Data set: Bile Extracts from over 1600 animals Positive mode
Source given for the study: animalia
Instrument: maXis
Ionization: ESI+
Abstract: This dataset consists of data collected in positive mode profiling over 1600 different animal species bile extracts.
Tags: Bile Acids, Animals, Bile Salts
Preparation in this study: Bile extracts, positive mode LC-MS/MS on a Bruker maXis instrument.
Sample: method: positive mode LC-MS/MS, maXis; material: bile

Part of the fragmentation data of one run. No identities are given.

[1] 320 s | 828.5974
big peaks: m/z 414.298
mid-size peaks: m/z 339.266 415.301 432.308 450.319
small peaks: m/z 158.082 215.179 229.159 321.255 340.271 416.306 433.312 448.306 451.326

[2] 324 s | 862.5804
big peaks: m/z 414.297 472.302
mid-size peaks: m/z 119.085 184.073 415.301 468.307 473.306
small peaks: m/z 135.079 339.264 413.271 432.309 469.308 470.286 474.307

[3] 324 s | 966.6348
big peaks: m/z 414.298
mid-size peaks: m/z 415.301 432.307 450.319
small peaks: m/z 184.075 321.255 339.268 413.266 416.306 433.314 451.324 463.283 464.283 575.317

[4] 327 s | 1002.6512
big peaks: m/z 414.298
mid-size peaks: m/z 184.072 415.301 432.308 450.319
small peaks: m/z 104.107 339.266 416.304 433.312 451.319 534.315 552.328 983.640 1002.655

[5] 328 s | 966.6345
big peaks: m/z 414.298
mid-size peaks: m/z 184.073 415.300 432.309 433.313 450.321
small peaks: m/z 339.264 416.306 448.299 451.325 463.290 517.341 518.320 519.310

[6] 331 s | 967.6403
big peaks: m/z 518.322
mid-size peaks: m/z 104.107 184.073 519.325
small peaks: m/z 185.075 414.298 500.313 501.318 516.305 517.346 520.328

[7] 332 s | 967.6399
big peaks: m/z 518.322
mid-size peaks: m/z 104.107 184.073 519.328
small peaks: m/z 185.076 414.296 415.304 432.311 450.312 500.313 501.312 516.309 517.350 520.328

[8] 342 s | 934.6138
big peaks: m/z 184.073 483.246 542.319
mid-size peaks: m/z 146.981 484.251 543.323 544.334
small peaks: m/z 185.076 337.270 338.274 414.299 482.323 485.252 545.339

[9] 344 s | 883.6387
big peaks: m/z 414.297
mid-size peaks: m/z 339.265 415.300 416.310 432.308 450.320
small peaks: m/z 321.256 340.270 355.261 417.316 433.312 448.303 449.309 451.324

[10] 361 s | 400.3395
big peaks: m/z 184.073 400.339
mid-size peaks: m/z 144.100 239.237 341.265
small peaks: m/z 95.087 109.104 124.998 129.078 145.107 159.099 185.075 283.249 342.270

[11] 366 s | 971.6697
big peaks: m/z 184.072 522.353
mid-size peaks: m/z 104.107 520.335 523.357
small peaks: m/z 339.287 459.248 496.336 504.343 518.317 519.322 521.344 524.362 544.337

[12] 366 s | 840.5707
big peaks: m/z 184.073 414.299 485.262 544.336
mid-size peaks: m/z 104.107 146.983 415.302 483.244 486.269 542.322 545.340
small peaks: m/z 487.268 518.322 546.340

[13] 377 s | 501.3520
big peaks: m/z 184.073 501.354
mid-size peaks: m/z 341.302
small peaks: m/z 104.106 125.000 126.025 164.000 185.076 186.078 339.272 459.253 498.359 499.329 499.373

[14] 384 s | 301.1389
big peaks: m/z 104.106 184.073 190.963 228.978
mid-size peaks: m/z 136.929 149.011 154.939 172.953 198.971 208.969 210.965 216.971 240.101 246.992

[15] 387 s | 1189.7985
big peaks: m/z 184.073 524.369 666.433
mid-size peaks: m/z 525.373 667.437 1189.801
small peaks: m/z 104.107 185.076 506.357 526.375 546.345 668.438 680.449 769.537

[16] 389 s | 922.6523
big peaks: m/z 184.073 487.279 546.353
mid-size peaks: m/z 104.107 488.283 547.356
small peaks: m/z 146.982 414.298 472.300 489.286 518.321 524.377 546.199 548.361

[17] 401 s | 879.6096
big peaks: m/z 184.073 414.298 448.303
mid-size peaks: m/z 309.256 337.252 339.266 355.260 373.272 415.300 430.295 449.305 861.595
small peaks: m/z 356.265 431.295

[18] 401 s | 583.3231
big peaks: m/z 155.009 184.073
mid-size peaks: m/z 98.984 341.305 342.312
small peaks: m/z 154.962 184.034 185.075 243.026 267.266 313.277 314.280 317.067 478.319

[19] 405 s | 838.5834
big peaks: m/z 184.072
mid-size peaks: m/z 185.078 355.264 414.303 430.295 431.299 784.552
small peaks: m/z 309.254 337.250 356.267 412.283 414.250 415.299 785.551

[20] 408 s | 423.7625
big peaks: m/z 184.072 369.195 387.202
mid-size peaks: m/z 125.001 163.012 229.068 247.086 351.182 419.256
small peaks: m/z 145.100 211.064 348.255 370.200 388.213

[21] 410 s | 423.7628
big peaks: m/z 184.074
mid-size peaks: m/z 244.128 247.083 351.186 369.192
small peaks: m/z 125.001 163.017 184.026 185.075 281.141 365.192 370.194 387.200 419.246

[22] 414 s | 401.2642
big peaks: m/z 184.073
mid-size peaks: m/z 125.003 185.076 286.185 311.303 399.302
small peaks: m/z 119.088 121.104 123.117 159.121 295.240 323.273 332.215 339.221

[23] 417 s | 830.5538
big peaks: m/z 184.073
mid-size peaks: m/z 645.469 647.486 648.486 769.465 771.479 830.554
small peaks: m/z 146.982 185.075 646.473 651.465 770.467 772.484 828.537

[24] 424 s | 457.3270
big peaks: m/z 184.073 457.326
small peaks: m/z 121.104 124.998 137.045 185.078 187.150 189.156 190.166 202.079 341.279 415.284 440.329 454.387

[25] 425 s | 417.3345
big peaks: m/z 184.073
mid-size peaks: m/z 135.119 161.134 163.145 175.149 185.074 187.148 201.162 215.178 221.149 229.156 275.202 357.276 358.281

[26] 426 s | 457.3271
big peaks: m/z 184.073 457.327
mid-size peaks: m/z 124.997 137.046
small peaks: m/z 137.020 147.107 149.092 171.114 185.077 201.167 322.115 353.207 397.292 455.305

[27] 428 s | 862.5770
big peaks: m/z 184.073 862.580
small peaks: m/z 185.076 186.078 414.298 454.294 677.460 678.457 801.463 802.451 805.448 859.560 860.527 860.581

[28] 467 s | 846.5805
big peaks: m/z 184.073 846.586
mid-size peaks: m/z 661.482
small peaks: m/z 146.980 185.075 454.290 629.482 662.476 663.500 667.456 785.480 786.482 791.443 844.554

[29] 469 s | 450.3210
big peaks: m/z 133.099 145.104 184.074 201.164 211.146 215.178 229.157 321.255 339.269 414.295
mid-size peaks: m/z 158.081 159.113 199.144 322.255

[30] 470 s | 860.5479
big peaks: m/z 184.073
mid-size peaks: m/z 677.469 679.490 803.489
small peaks: m/z 146.981 185.077 675.462 675.510 678.474 680.496 801.469 802.471 858.575 860.554

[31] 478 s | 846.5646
big peaks: m/z 184.072 661.478
mid-size peaks: m/z 146.980 662.484 663.490 785.473 786.474 844.548
small peaks: m/z 185.076 186.077 664.486 787.489 788.486 846.561

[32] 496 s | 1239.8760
big peaks: m/z 184.072
mid-size peaks: m/z 690.463 772.559 790.559 794.534 1237.856 1239.874
small peaks: m/z 185.072 650.441 735.462 773.553 791.548 795.538 1221.882

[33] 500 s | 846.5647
big peaks: m/z 184.073 663.496
mid-size peaks: m/z 146.983 185.076 661.478 664.498 665.510 787.490 788.489 846.564
small peaks: m/z 662.481 785.476 789.500 844.558

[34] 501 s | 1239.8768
big peaks: m/z 184.073 1239.880
mid-size peaks: m/z 772.549 790.558
small peaks: m/z 185.078 650.436 786.594 791.562 794.527 796.561 808.584 820.540 1221.880 1237.876

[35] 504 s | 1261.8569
big peaks: m/z 184.071 1261.867
mid-size peaks: m/z 794.534 796.585 798.560 808.579 809.535 809.586 810.583 812.539 812.605 1202.792 1203.784 1259.853

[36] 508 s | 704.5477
big peaks: m/z 184.073 412.285
mid-size peaks: m/z 227.144 319.234 337.255 338.254
small peaks: m/z 199.145 209.125 225.165 237.169 413.271 413.295 563.538 565.553

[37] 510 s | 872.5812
big peaks: m/z 184.073 689.511 813.507
mid-size peaks: m/z 146.982 690.513 814.510 872.575
small peaks: m/z 185.076 625.525 687.484 691.515 749.495 808.579 815.500

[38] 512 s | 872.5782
big peaks: m/z 184.073 689.515 690.516 813.503 872.584
mid-size peaks: m/z 146.982 185.078 691.520 808.580 814.508 815.498
small peaks: m/z 465.293 810.554 815.411

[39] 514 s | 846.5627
big peaks: m/z 184.073
mid-size peaks: m/z 146.982 665.512 666.515 789.505
small peaks: m/z 185.079 661.485 663.494 664.516 667.515 785.492 787.493 790.497 832.586

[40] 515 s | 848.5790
big peaks: m/z 184.073 665.515
mid-size peaks: m/z 666.516 789.503 790.509 848.574
small peaks: m/z 146.983 185.077 663.495 664.502 667.522 787.480 791.523 832.586

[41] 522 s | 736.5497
big peaks: m/z 184.072
mid-size peaks: m/z 185.077 339.260 414.281 414.307
small peaks: m/z 107.054 185.052 255.209 309.255 321.266 355.281 415.287 452.273 597.505

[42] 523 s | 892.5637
big peaks: m/z 184.073 641.515 765.510 824.576 825.584
mid-size peaks: m/z 146.985 601.527 642.511 766.443 766.517 767.475 825.512 890.597 890.666

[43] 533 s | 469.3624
big peaks: m/z 469.358
mid-size peaks: m/z 95.086 111.077 175.112 214.103 299.234 320.243 338.247 349.152 395.262 397.262 454.296 466.427 467.363

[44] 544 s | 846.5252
big peaks: m/z 146.981 184.074 595.466 665.511 666.520 667.528 719.464 778.536 779.539 785.547 789.508 790.519 791.519
mid-size peaks: m/z 573.489

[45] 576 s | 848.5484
big peaks: m/z 146.983 184.072 575.506 597.487 721.485 780.556 781.567
mid-size peaks: m/z 164.997 576.468 576.513 598.494 722.477 782.566 791.517

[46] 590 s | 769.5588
big peaks: m/z 184.071
mid-size peaks: m/z 758.565
small peaks: m/z 146.979 185.076 561.482 575.498 597.483 598.487 599.492 721.415 721.475 722.487 759.567 766.528

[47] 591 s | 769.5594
big peaks: m/z 184.072
mid-size peaks: m/z 146.980 758.572
small peaks: m/z 185.076 575.503 597.484 598.476 626.526 721.476 722.480 758.487 759.476 759.575 760.586

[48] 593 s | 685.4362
big peaks: m/z 685.436
small peaks: m/z 685.139 685.204 685.278

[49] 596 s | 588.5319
big peaks: m/z 588.531
mid-size peaks: m/z 588.440

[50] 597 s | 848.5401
big peaks: m/z 146.982 597.480 721.477 780.551 781.556
mid-size peaks: m/z 184.073 575.492 576.502 598.471 722.473 723.489 782.551
small peaks: m/z 599.486 722.419

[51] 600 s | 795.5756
big peaks: m/z 184.073
mid-size peaks: m/z 146.981 185.079 597.484 621.492 721.482 780.554 781.551
small peaks: m/z 186.078 737.440 737.520 745.476 751.518 782.566

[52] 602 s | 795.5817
big peaks: m/z 184.073
mid-size peaks: m/z 146.980 721.457 780.503 780.559 781.529 781.571 782.553
small peaks: m/z 186.071 597.479 598.490 613.513 722.468 737.445

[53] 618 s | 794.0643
big peaks: m/z 184.073
mid-size peaks: m/z 146.982 185.077 597.493 721.483 780.555 781.551
small peaks: m/z 186.082 621.474 722.490 737.481 746.492 782.576 790.631

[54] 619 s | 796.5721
big peaks: m/z 146.983 184.073
mid-size peaks: m/z 162.961 575.506 597.483 628.538 721.473 722.484 737.405 737.460 745.426 747.489 780.549 781.542

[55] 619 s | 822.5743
big peaks: m/z 184.073 639.494
mid-size peaks: m/z 146.979 641.491 763.492 765.507
small peaks: m/z 184.023 185.079 640.432 640.499 642.549 764.483 764.522 765.450

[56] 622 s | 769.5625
big peaks: m/z 184.073
mid-size peaks: m/z 146.981 758.573
small peaks: m/z 185.077 575.502 584.469 597.424 597.484 598.492 721.481 722.480 723.481 759.565 766.525

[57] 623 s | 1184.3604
big peaks: m/z 780.549 781.564
mid-size peaks: m/z 184.070 721.486 758.585 782.564 804.554 805.539 806.553 810.592 828.547 829.542 830.551
small peaks: m/z 808.589

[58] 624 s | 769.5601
big peaks: m/z 184.072
mid-size peaks: m/z 146.982 721.475 758.567
small peaks: m/z 185.074 575.501 597.486 598.490 722.477 723.464 759.574 760.566 766.523 767.546

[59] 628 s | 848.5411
big peaks: m/z 146.981 597.489 721.479 780.551 781.555
mid-size peaks: m/z 164.994 575.505 576.496 598.495 722.483 782.563
small peaks: m/z 184.075 599.490 723.488

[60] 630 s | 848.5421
big peaks: m/z 146.982 597.487 721.481 780.553 781.556
mid-size peaks: m/z 575.504 576.503 598.492 722.486 782.555
small peaks: m/z 184.075 465.231 599.494 723.487

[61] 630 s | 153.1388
big peaks: m/z 153.141
small peaks: m/z 96.080 111.090 125.109 138.108

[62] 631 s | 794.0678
big peaks: m/z 184.074
mid-size peaks: m/z 146.983 185.076 186.083 597.490 780.552 781.561
small peaks: m/z 598.489 621.493 623.503 721.484 737.496 745.489 790.625

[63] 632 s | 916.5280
big peaks: m/z 146.982 597.481 721.479 780.553 781.551
mid-size peaks: m/z 164.994 575.469 575.508 576.495 597.383 598.491 722.488 780.479 782.556

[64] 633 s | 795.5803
big peaks: m/z 146.982 184.073 780.558
mid-size peaks: m/z 185.078 597.491 621.488 721.481 722.474 722.503 737.468 781.541 782.557
small peaks: m/z 597.448 781.475

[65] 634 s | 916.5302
big peaks: m/z 146.980 597.488 721.479 780.546 781.549
mid-size peaks: m/z 184.079 575.472 575.504 576.502 597.459 598.477 721.396 722.488 782.532

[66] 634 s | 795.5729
big peaks: m/z 146.982 184.072 780.551
mid-size peaks: m/z 597.487 621.489 721.478 722.492 737.450 745.487 781.563
small peaks: m/z 164.991 737.490 745.450 751.535

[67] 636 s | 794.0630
big peaks: m/z 184.073
mid-size peaks: m/z 146.982 185.076 721.479 722.484 780.555 781.553 790.615
small peaks: m/z 186.076 597.499 621.488 737.510 790.573 792.546

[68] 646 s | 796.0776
big peaks: m/z 146.982 184.073 780.548
mid-size peaks: m/z 162.951 186.072 575.488 597.478 598.482 621.483 721.472 722.481 737.460 745.464 781.557

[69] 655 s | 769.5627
big peaks: m/z 184.073
mid-size peaks: m/z 146.982 758.567
small peaks: m/z 185.079 575.502 576.496 597.479 598.465 598.491 721.467 722.480 759.574 760.567 767.534

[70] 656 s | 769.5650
big peaks: m/z 184.073
mid-size peaks: m/z 758.568
small peaks: m/z 146.980 183.995 185.076 575.507 597.485 598.482 721.482 722.487 759.582 760.577 766.527 767.539

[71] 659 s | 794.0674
big peaks: m/z 146.984 184.072
mid-size peaks: m/z 185.077 186.078 597.471 721.476 780.557 781.562
small peaks: m/z 164.993 621.503 722.493 747.490 782.566 790.629

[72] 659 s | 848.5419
big peaks: m/z 146.982 597.487 721.479 780.554 781.556
mid-size peaks: m/z 575.501 576.503 598.486 722.484 780.410 782.554
small peaks: m/z 465.240 599.492 723.487

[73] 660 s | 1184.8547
big peaks: m/z 780.551 781.551
mid-size peaks: m/z 146.983 184.072 597.478 721.483 722.493 782.566 804.551 805.554 806.569 810.597 828.549 830.571

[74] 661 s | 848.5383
big peaks: m/z 146.982 597.485 721.479 780.552 781.554
mid-size peaks: m/z 575.505 598.490 722.479 782.549
small peaks: m/z 164.993 575.424 576.510 599.495 723.492

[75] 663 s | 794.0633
big peaks: m/z 146.982 184.072 780.548
mid-size peaks: m/z 185.077 186.080 597.482 721.482 781.558
small peaks: m/z 575.501 621.482 737.499 745.493 747.490 790.628

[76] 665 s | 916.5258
big peaks: m/z 146.980 597.483 721.474 780.547 781.551
mid-size peaks: m/z 575.493 576.500 598.484 722.480 780.381 781.438 782.536
small peaks: m/z 146.948 721.378

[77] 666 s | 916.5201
big peaks: m/z 146.981 597.486 721.479 780.547 781.558
mid-size peaks: m/z 575.499 598.482 722.479 780.398 782.558
small peaks: m/z 184.072 575.432 576.508 597.412

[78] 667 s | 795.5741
big peaks: m/z 146.981 184.074 780.555
mid-size peaks: m/z 164.993 597.493 621.495 623.493 721.484 737.458 737.517 745.474 781.486 781.553 782.557

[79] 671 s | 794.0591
big peaks: m/z 146.983 184.073 780.551
mid-size peaks: m/z 185.076 186.075 597.481 598.477 621.481 721.475 781.555 782.545
small peaks: m/z 623.507 722.477 745.492

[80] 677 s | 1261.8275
big peaks: m/z 780.554 781.549
mid-size peaks: m/z 721.488 780.445 782.561 848.536 849.528
small peaks: m/z 780.313 781.449 782.490 805.555 810.603 849.590 850.540

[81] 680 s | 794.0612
big peaks: m/z 146.981 184.072 780.558
mid-size peaks: m/z 185.076 597.481 598.489 721.468 722.474 747.495 751.526 781.545 782.572 790.634
small peaks: m/z 737.485

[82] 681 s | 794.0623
big peaks: m/z 146.980 184.071 780.544
mid-size peaks: m/z 185.077 597.490 621.485 721.466 737.516 745.468 781.546 790.616
small peaks: m/z 186.073 598.494 747.485

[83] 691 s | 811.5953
big peaks: m/z 146.981 184.073 627.528 751.517
mid-size peaks: m/z 605.549 606.542 628.530 752.529 811.593
small peaks: m/z 467.251 624.503 625.518 807.561 808.577

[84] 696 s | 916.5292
big peaks: m/z 146.981 597.483 721.484 780.557 781.568
mid-size peaks: m/z 184.067 575.504 598.494 722.479 782.575
small peaks: m/z 146.944 576.492 723.498 781.440

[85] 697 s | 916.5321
big peaks: m/z 146.979 597.487 721.480 780.556 781.563
mid-size peaks: m/z 575.506 576.509 598.485 722.423 722.481 782.560
small peaks: m/z 597.392 599.488 780.383

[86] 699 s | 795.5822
big peaks: m/z 146.981 184.074 721.476 780.548 781.554
mid-size peaks: m/z 185.073 597.477 598.480 621.483 623.497 722.482 737.526 751.525 782.574

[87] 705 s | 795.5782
big peaks: m/z 146.982 184.072 721.480 780.543 781.547
mid-size peaks: m/z 597.481 621.484 722.473 737.456 745.465 747.487 752.531 780.438 782.567

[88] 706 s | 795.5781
big peaks: m/z 146.982 184.073 597.483 721.466 780.545 781.555
mid-size peaks: m/z 184.042 598.485 627.528 722.481 737.499 745.481 781.495 782.574

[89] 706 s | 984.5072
big peaks: m/z 721.481 780.550 781.555
mid-size peaks: m/z 146.981 184.071 575.498 597.480 598.497 722.490 781.488 782.556
small peaks: m/z 599.498 721.409 783.586

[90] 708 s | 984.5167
big peaks: m/z 146.980 721.472 780.559 781.550
mid-size peaks: m/z 184.072 575.485 597.469 598.472 722.500 780.438 782.542
small peaks: m/z 721.305 780.395 782.455

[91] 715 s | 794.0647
big peaks: m/z 146.982 184.073 780.553
mid-size peaks: m/z 185.076 575.503 597.484 598.485 621.477 721.480 722.493 745.492 747.484 781.564 782.561
